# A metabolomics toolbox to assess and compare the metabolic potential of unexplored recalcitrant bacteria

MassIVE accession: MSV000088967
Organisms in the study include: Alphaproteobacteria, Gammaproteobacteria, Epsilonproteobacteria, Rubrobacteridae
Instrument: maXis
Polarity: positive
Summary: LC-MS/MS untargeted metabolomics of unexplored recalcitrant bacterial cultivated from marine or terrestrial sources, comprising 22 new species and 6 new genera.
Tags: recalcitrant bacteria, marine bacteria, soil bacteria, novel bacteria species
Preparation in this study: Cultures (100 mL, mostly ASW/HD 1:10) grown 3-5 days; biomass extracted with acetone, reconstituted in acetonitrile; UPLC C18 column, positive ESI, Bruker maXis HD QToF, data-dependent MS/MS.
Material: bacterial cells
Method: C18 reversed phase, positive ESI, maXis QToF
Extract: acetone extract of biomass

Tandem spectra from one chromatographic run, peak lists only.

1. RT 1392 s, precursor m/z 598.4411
Big peaks, > 50 %: 598.4407. Mid-size peaks, 10–50 %: 356.2176. Small peaks, ≤ 10 %: 596.4174, 357.2212, 596.9202.

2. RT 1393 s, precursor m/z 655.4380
Big peaks, > 50 %: 655.4381. Small peaks, ≤ 10 %: 653.4956, 370.2321, 309.2793, 621.4251, 307.2616, 653.4239, 120.0029.

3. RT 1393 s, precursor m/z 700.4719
Big peaks, > 50 %: 700.4719. Small peaks, ≤ 10 %: 634.4316, 634.9359, 226.9511, 698.4590, 667.4404, 633.4236, 362.9271, 90.9764, 633.9236, 698.9548, 667.9425, 635.4332, 309.2791.

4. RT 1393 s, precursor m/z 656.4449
Big peaks, > 50 %: 656.4450. Small peaks, ≤ 10 %: 370.2330, 654.4310, 654.9316, 654.4971, 309.2790, 371.2360, 120.0035, 307.2629.

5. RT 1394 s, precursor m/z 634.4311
Big peaks, > 50 %: 634.4326. Small peaks, ≤ 10 %: 226.9512, 309.2787, 90.9764, 348.2513, 632.4167, 362.9261, 307.2631, 632.9186.

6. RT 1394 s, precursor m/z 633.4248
Big peaks, > 50 %: 633.4257. Small peaks, ≤ 10 %: 226.9510, 348.2503, 309.2790, 362.9269, 90.9763, 294.9380, 307.2640.

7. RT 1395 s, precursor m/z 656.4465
Big peaks, > 50 %: 656.4464. Small peaks, ≤ 10 %: 370.2329, 371.2358, 120.0033, 309.2794, 307.2632, 654.9321, 654.4311.

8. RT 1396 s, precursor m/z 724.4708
Big peaks, > 50 %: 722.4847, 656.4826. Mid-size peaks, 10–50 %: 657.4865, 721.9789, 370.2328, 656.4471, 656.9487. Small peaks, ≤ 10 %: 658.4889, 120.0030, 689.9529.

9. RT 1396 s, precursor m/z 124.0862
Big peaks, > 50 %: 124.0871. Mid-size peaks, 10–50 %: 122.0964. Small peaks, ≤ 10 %: 64.9269, 62.9287, 83.0602, 106.0654, 79.0537, 77.0388, 107.0725, 121.9665.

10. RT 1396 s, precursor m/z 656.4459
Big peaks, > 50 %: 656.4457. Small peaks, ≤ 10 %: 370.2325, 120.0034, 371.2360, 309.2787, 654.4296, 307.2638, 103.0004.

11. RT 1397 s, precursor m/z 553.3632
Big peaks, > 50 %: 553.3622. Small peaks, ≤ 10 %: 551.3555.

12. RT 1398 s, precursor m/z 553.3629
Big peaks, > 50 %: 553.3624. Small peaks, ≤ 10 %: 551.3550, 312.2530.
